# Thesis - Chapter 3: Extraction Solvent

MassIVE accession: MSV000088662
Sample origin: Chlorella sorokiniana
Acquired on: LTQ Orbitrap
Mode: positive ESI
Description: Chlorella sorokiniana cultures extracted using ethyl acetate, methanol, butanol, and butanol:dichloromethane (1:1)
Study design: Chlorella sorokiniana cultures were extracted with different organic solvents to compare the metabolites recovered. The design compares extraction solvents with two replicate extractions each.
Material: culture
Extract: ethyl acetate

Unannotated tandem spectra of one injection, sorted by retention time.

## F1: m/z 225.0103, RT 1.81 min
146.9961 / 28
165.0067 / 100
188.0227 / 5
201.9737 / 3
205.0190 / 10
218.9840 / 4
219.9845 / 24

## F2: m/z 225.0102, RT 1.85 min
137.0119 / 4
146.9962 / 34
165.0068 / 100
188.0230 / 4
201.9741 / 4
205.0150 / 9
218.9837 / 6
219.9844 / 20

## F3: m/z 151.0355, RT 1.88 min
50.9954 / 4
51.9120 / 4
56.9497 / 4
57.0827 / 4
60.9381 / 5
74.0094 / 4
84.9741 / 5
92.9518 / 5
101.0255 / 7
104.8635 / 5
110.0088 / 8
111.0098 / 47
128.0192 / 17
129.0201 / 100
133.8538 / 4
147.0932 / 5

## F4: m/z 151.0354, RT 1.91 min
84.0116 / 6
102.0220 / 7
111.0096 / 10
112.0064 / 42
125.8551 / 3
129.0200 / 11
130.0169 / 100
148.0273 / 4

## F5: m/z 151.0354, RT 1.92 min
62.9071 / 4
70.0503 / 4
72.9145 / 5
75.0598 / 4
78.1031 / 5
85.9592 / 4
101.0251 / 6
110.0088 / 8
111.0097 / 53
128.0193 / 20
129.0201 / 100
142.8522 / 5

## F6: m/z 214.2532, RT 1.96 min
75.8720 / 4
83.9591 / 4
125.8547 / 6
154.9776 / 11
171.0788 / 5
181.1593 / 4
183.0122 / 5
204.9319 / 6
205.0083 / 11
205.0177 / 28
205.0339 / 5
206.1119 / 4
214.2528 / 100

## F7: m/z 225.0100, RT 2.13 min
138.0125 / 7
146.9960 / 9
147.9966 / 31
165.0067 / 30
166.0071 / 100
189.0225 / 5
205.0139 / 13

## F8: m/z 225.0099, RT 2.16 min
137.0125 / 3
146.9964 / 8
147.9967 / 32
165.0068 / 30
166.0072 / 100
189.0231 / 4
205.0129 / 17

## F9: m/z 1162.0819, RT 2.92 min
327.6830 / 10
335.0357 / 10
373.2920 / 11
418.5056 / 12
419.7865 / 8
446.1767 / 10
472.4535 / 15
499.8337 / 10
527.1991 / 9
617.0791 / 14
643.3939 / 10
645.7092 / 20
662.2831 / 10
672.5194 / 10
729.4490 / 11
974.3255 / 12
974.4005 / 25
1008.9029 / 18
1054.6980 / 11
1085.5298 / 18
1094.9694 / 100
1116.9821 / 23
1126.8462 / 28
1127.5428 / 22
1131.8063 / 15
1132.1477 / 17
1138.6157 / 49
1138.9757 / 19
1157.8992 / 28
1159.9867 / 9
1162.0784 / 16

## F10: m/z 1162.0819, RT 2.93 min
332.8225 / 11
363.4020 / 11
373.3191 / 11
426.8696 / 11
463.1342 / 12
472.4813 / 14
515.1645 / 10
537.5803 / 13
645.6820 / 12
647.5884 / 12
693.1932 / 10
806.7496 / 27
841.3635 / 16
895.9451 / 11
974.3132 / 18
987.7396 / 12
1008.8945 / 14
1082.2698 / 11
1085.7578 / 14
1094.8800 / 16
1095.1344 / 100
1099.3654 / 13
1117.1630 / 19
1119.0272 / 13
1127.0922 / 29
1137.7758 / 13
1138.8607 / 53
1139.1349 / 32
1157.8396 / 14
1158.1879 / 16

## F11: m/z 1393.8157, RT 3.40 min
448.4213 / 6
472.4190 / 6
496.7556 / 6
502.9010 / 6
601.7536 / 6
645.7228 / 10
806.7431 / 11
954.8209 / 6
1008.9426 / 6
1064.8225 / 7
1086.0957 / 6
1094.5087 / 61
1104.8005 / 7
1105.0667 / 7
1116.5232 / 8
1126.4023 / 11
1127.1174 / 16
1135.8969 / 12
1138.1740 / 22
1138.4899 / 10
1152.5756 / 7
1161.8434 / 100
1162.1451 / 7
1185.8400 / 8
1189.1147 / 15
1195.2371 / 7
1197.7587 / 6
1232.8009 / 10
1232.9534 / 11
1233.0106 / 10
1233.2241 / 16
1360.0779 / 7
1390.7395 / 8
1390.8694 / 13
1391.3593 / 7
1391.4795 / 8

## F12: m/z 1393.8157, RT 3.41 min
418.4856 / 7
447.1234 / 6
729.3746 / 8
806.7442 / 10
839.8669 / 6
974.3792 / 9
974.4260 / 11
999.5211 / 7
1084.5007 / 6
1094.6064 / 74
1119.0660 / 8
1124.1049 / 6
1127.1771 / 13
1127.5074 / 7
1131.4650 / 7
1131.8921 / 7
1135.7544 / 6
1136.0631 / 11
1136.1794 / 9
1138.2324 / 20
1138.5919 / 10
1157.4286 / 6
1161.7482 / 6
1161.9504 / 100
1178.4037 / 7
1189.2136 / 11
1211.7428 / 7
1233.0529 / 12
1233.1942 / 20
1233.2689 / 20
1256.7415 / 12
1322.1813 / 12
1371.5707 / 9
1382.7980 / 8
1390.8956 / 23
1393.8109 / 19

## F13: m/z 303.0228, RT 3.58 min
86.0302 / 3
204.9284 / 4
205.0142 / 22
205.0989 / 3
225.0101 / 100
242.9617 / 5
252.2582 / 4
284.0692 / 11
291.7769 / 3

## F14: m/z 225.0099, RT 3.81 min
146.9960 / 34
165.0066 / 100
188.0223 / 5
205.0077 / 5
205.0148 / 6
205.0246 / 16
205.0415 / 4
205.1102 / 4

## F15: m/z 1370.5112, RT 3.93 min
373.2777 / 6
416.4866 / 6
418.4822 / 7
432.2710 / 6
472.4299 / 8
641.0668 / 6
645.7703 / 7
729.3170 / 6
778.1183 / 6
820.1329 / 7
841.3889 / 9
974.3301 / 10
976.7842 / 6
1008.9929 / 7
1064.8849 / 9
1084.7443 / 7
1094.7269 / 9
1094.8525 / 77
1116.8718 / 12
1119.1852 / 7
1126.7097 / 14
1127.4224 / 16
1132.4824 / 6
1136.4630 / 7
1138.4943 / 19
1139.3292 / 7
1140.4615 / 8
1162.2091 / 100
1188.5569 / 18
1211.5647 / 8
1233.1448 / 28
1233.2748 / 7
1233.4679 / 7
1320.2061 / 6
1322.4873 / 8
1360.5237 / 9

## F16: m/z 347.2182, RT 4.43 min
133.8389 / 4
154.1370 / 5
173.0471 / 4
200.1075 / 4
204.9339 / 5
205.0023 / 4
205.0116 / 10
205.0203 / 26
205.0349 / 8
205.1048 / 5
210.2310 / 4
232.0201 / 4
252.2799 / 6
267.0125 / 4
268.1902 / 4
284.0695 / 17
285.1805 / 100
290.8704 / 4
292.7067 / 5
306.9599 / 4
313.2322 / 5
321.9147 / 4

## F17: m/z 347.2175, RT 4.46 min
121.0101 / 4
121.0380 / 4
127.9770 / 3
167.1919 / 3
185.2240 / 4
204.9293 / 5
205.0043 / 6
205.0143 / 24
234.9893 / 4
249.8804 / 4
284.0691 / 14
285.1805 / 100
302.3582 / 4
305.9924 / 3
306.0074 / 3
321.1620 / 3
335.0198 / 5
336.2061 / 4
339.0247 / 4

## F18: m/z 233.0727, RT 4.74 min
56.0026 / 5
88.0556 / 5
92.0874 / 5
125.0154 / 29
127.0579 / 7
129.8887 / 5
175.1598 / 5
178.8453 / 6
185.0518 / 100
193.2082 / 6
203.0622 / 12
204.9334 / 8
205.0181 / 41
205.1037 / 9
209.9167 / 5
212.9657 / 5
220.7691 / 6
233.0728 / 94

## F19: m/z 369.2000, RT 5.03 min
98.0700 / 5
99.0181 / 5
130.0849 / 6
179.9232 / 5
204.9956 / 5
205.0157 / 30
205.0271 / 8
205.0335 / 8
239.7935 / 6
249.8695 / 7
252.2640 / 6
284.0691 / 16
307.1625 / 15
308.8492 / 6
318.2726 / 5
369.1994 / 100

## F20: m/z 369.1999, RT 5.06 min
137.9828 / 4
161.0525 / 4
165.9365 / 4
174.8949 / 4
177.8405 / 4
190.1657 / 4
204.9370 / 6
205.0044 / 5
205.0227 / 25
205.0421 / 6
205.1090 / 5
242.2093 / 4
247.8269 / 4
248.9519 / 4
250.8014 / 4
254.0832 / 4
257.0654 / 5
284.0688 / 14
287.1762 / 4
292.9731 / 4
298.2054 / 4
307.1621 / 7
308.0986 / 5
324.3661 / 5
330.0936 / 5
335.0115 / 5
342.7216 / 4
369.1993 / 100

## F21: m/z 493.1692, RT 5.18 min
149.0233 / 8
168.0818 / 4
185.0516 / 10
195.8034 / 4
199.1480 / 4
204.9308 / 7
204.9997 / 7
205.0155 / 29
205.0292 / 6
205.1005 / 5
206.8038 / 4
239.2711 / 4
247.0885 / 100
248.0918 / 92
251.3141 / 4
279.1595 / 7
284.0693 / 15
316.9655 / 4
334.9846 / 5
346.2983 / 6
418.4417 / 5
462.3170 / 5
467.5043 / 6

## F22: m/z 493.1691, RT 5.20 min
125.9572 / 6
143.1492 / 4
149.0235 / 12
164.0344 / 5
171.2153 / 5
204.9287 / 8
205.0138 / 40
205.8986 / 5
208.2106 / 5
247.0883 / 98
248.0917 / 100
274.2257 / 10
279.0287 / 5
279.1589 / 7
283.9727 / 6
284.0694 / 19
302.3289 / 5
339.0508 / 5
350.8837 / 5
373.2537 / 7
472.3967 / 6
478.9085 / 7

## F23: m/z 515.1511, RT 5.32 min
149.0239 / 6
204.9357 / 4
205.0108 / 10
205.0206 / 24
205.1178 / 3
225.0442 / 18
226.0475 / 9
239.1276 / 3
243.0184 / 4
256.1647 / 4
269.0704 / 92
270.0737 / 100
279.1587 / 6
284.0690 / 13
373.2337 / 5
389.3951 / 4
395.7578 / 4
419.1698 / 4
427.5049 / 3
459.8904 / 4
472.3707 / 5
499.6537 / 4
512.7537 / 4

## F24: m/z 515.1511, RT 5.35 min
149.0229 / 6
173.0425 / 4
179.1651 / 4
180.0965 / 4
180.2125 / 4
205.0173 / 31
205.1039 / 6
225.0441 / 14
226.0477 / 12
252.2256 / 4
252.2795 / 5
264.7175 / 4
269.0704 / 83
270.0738 / 100
274.2379 / 7
279.1589 / 7
284.0693 / 15
291.3076 / 4
297.7280 / 4
335.4018 / 5
359.9179 / 5
409.2028 / 5
418.4746 / 7
470.5367 / 4
492.1089 / 5

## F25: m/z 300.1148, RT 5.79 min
70.0067 / 7
96.8951 / 5
123.1189 / 6
130.9822 / 6
165.8867 / 6
189.9205 / 7
191.0864 / 8
192.0891 / 57
205.0135 / 43
209.8730 / 6
255.0571 / 9
256.0605 / 100
256.9284 / 6
259.3069 / 6
275.0909 / 6
284.0688 / 21

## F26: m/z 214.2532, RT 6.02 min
50.0274 / 4
76.9721 / 4
77.8905 / 3
132.8643 / 4
163.0948 / 4
165.0378 / 3
194.2415 / 5
195.8999 / 4
205.0123 / 13
205.0214 / 21
205.0308 / 11
205.1065 / 4
214.2532 / 100

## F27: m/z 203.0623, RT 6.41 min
97.1231 / 3
112.0510 / 4
116.0847 / 4
119.0729 / 3
143.0259 / 40
159.0947 / 3
177.0126 / 3
191.0236 / 4
203.0623 / 100

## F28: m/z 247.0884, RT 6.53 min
74.8984 / 4
82.0175 / 4
101.9986 / 4
118.9606 / 4
123.8455 / 4
125.0798 / 4
144.9999 / 5
146.9716 / 4
177.2302 / 4
185.0514 / 92
195.1411 / 4
197.7875 / 5
203.0620 / 100
205.0147 / 34
205.0997 / 6
209.9466 / 6
224.0595 / 4
228.8831 / 4
240.2048 / 4
247.0858 / 7

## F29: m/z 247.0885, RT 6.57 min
63.0350 / 4
63.9659 / 4
81.0846 / 4
85.0489 / 4
112.0014 / 4
114.9234 / 4
116.8640 / 4
135.1121 / 4
145.9957 / 4
150.1289 / 5
165.8913 / 4
181.8901 / 4
185.0517 / 100
195.8601 / 4
201.7880 / 4
203.0623 / 98
205.0149 / 32
205.1001 / 5
211.0900 / 4
227.1539 / 4
247.0883 / 4

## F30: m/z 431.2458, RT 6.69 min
107.9019 / 5
108.0310 / 6
114.9412 / 5
129.8594 / 5
132.0582 / 5
139.9606 / 5
149.0238 / 11
204.9344 / 7
205.0024 / 11
205.0205 / 39
205.0405 / 8
205.1058 / 9
206.8736 / 7
252.2613 / 5
274.2910 / 6
279.1604 / 9
284.0701 / 25
294.1921 / 5
294.2050 / 5
358.1570 / 100
364.9339 / 6
373.2801 / 7
379.9166 / 6
418.4639 / 5
418.4841 / 6
426.9439 / 6

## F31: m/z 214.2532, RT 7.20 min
51.9131 / 3
76.0998 / 4
95.0138 / 4
114.9326 / 4
117.9302 / 4
122.8687 / 3
184.9314 / 4
205.0022 / 5
205.0107 / 10
205.0200 / 24
205.0373 / 4
214.2533 / 100

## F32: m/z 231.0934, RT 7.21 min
54.0380 / 6
66.9851 / 6
77.0502 / 6
81.9218 / 5
96.0813 / 7
112.0326 / 7
112.1424 / 7
120.0198 / 6
126.9398 / 8
128.8686 / 6
166.8354 / 6
171.0575 / 19
178.2216 / 7
189.0494 / 6
201.1293 / 6
202.9432 / 7
204.9322 / 9
205.0023 / 7
205.0180 / 50
205.1028 / 9
231.0936 / 100

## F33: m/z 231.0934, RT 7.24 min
52.0172 / 6
71.0176 / 8
106.9230 / 6
132.9901 / 7
145.9292 / 6
171.0571 / 31
183.0629 / 7
204.9279 / 7
205.0139 / 51
205.0994 / 11
231.0935 / 100

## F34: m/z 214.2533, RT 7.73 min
81.9815 / 4
90.1169 / 4
102.8689 / 4
105.9492 / 4
108.9465 / 4
109.9275 / 4
138.8185 / 4
142.0367 / 4
143.8161 / 4
164.8774 / 4
186.2355 / 5
204.9280 / 6
204.9937 / 4
205.0122 / 28
205.0359 / 4
205.0978 / 7
214.2530 / 100

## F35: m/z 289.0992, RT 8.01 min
66.0951 / 5
68.0405 / 5
71.9656 / 5
73.8913 / 4
74.0141 / 5
98.1279 / 4
131.8397 / 5
160.1750 / 5
165.9144 / 5
185.0518 / 7
188.8413 / 5
205.0045 / 39
214.9659 / 5
234.1537 / 5
235.9828 / 5
247.0880 / 100
258.2694 / 5
273.0800 / 5
274.2014 / 5
274.2670 / 6
284.0694 / 20

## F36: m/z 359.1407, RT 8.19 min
205.0117 / 14
205.0981 / 4
257.0723 / 100
275.0832 / 14
284.0689 / 8

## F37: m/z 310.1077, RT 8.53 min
125.8517 / 7
143.9647 / 6
168.0896 / 15
170.0181 / 5
189.7732 / 6
203.0621 / 52
204.0654 / 100
204.9272 / 10
204.9954 / 13
205.0120 / 42
205.0309 / 7
205.0961 / 7
252.2672 / 10
252.3039 / 7
284.0691 / 23
295.8849 / 6

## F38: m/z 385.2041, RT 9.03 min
115.0036 / 4
149.0238 / 5
204.9253 / 5
205.0113 / 25
205.0959 / 7
215.8946 / 3
258.2909 / 5
279.1595 / 8
280.1841 / 4
284.0692 / 13
302.1230 / 4
340.1461 / 100
341.1493 / 18
362.7292 / 4
379.9140 / 3

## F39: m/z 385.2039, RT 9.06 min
149.0236 / 7
205.0087 / 19
205.0234 / 4
205.0936 / 5
252.2591 / 3
279.1587 / 5
284.0695 / 9
340.1460 / 100
341.1495 / 12

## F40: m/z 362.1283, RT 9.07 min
95.0287 / 4
109.9959 / 5
115.8976 / 5
140.0547 / 5
148.0286 / 4
175.8462 / 5
203.1306 / 4
204.1874 / 5
204.9226 / 7
204.9871 / 6
205.0080 / 35
205.0278 / 7
236.8409 / 5
266.7744 / 5
277.8474 / 6
284.0700 / 18
340.4052 / 4
362.1280 / 100
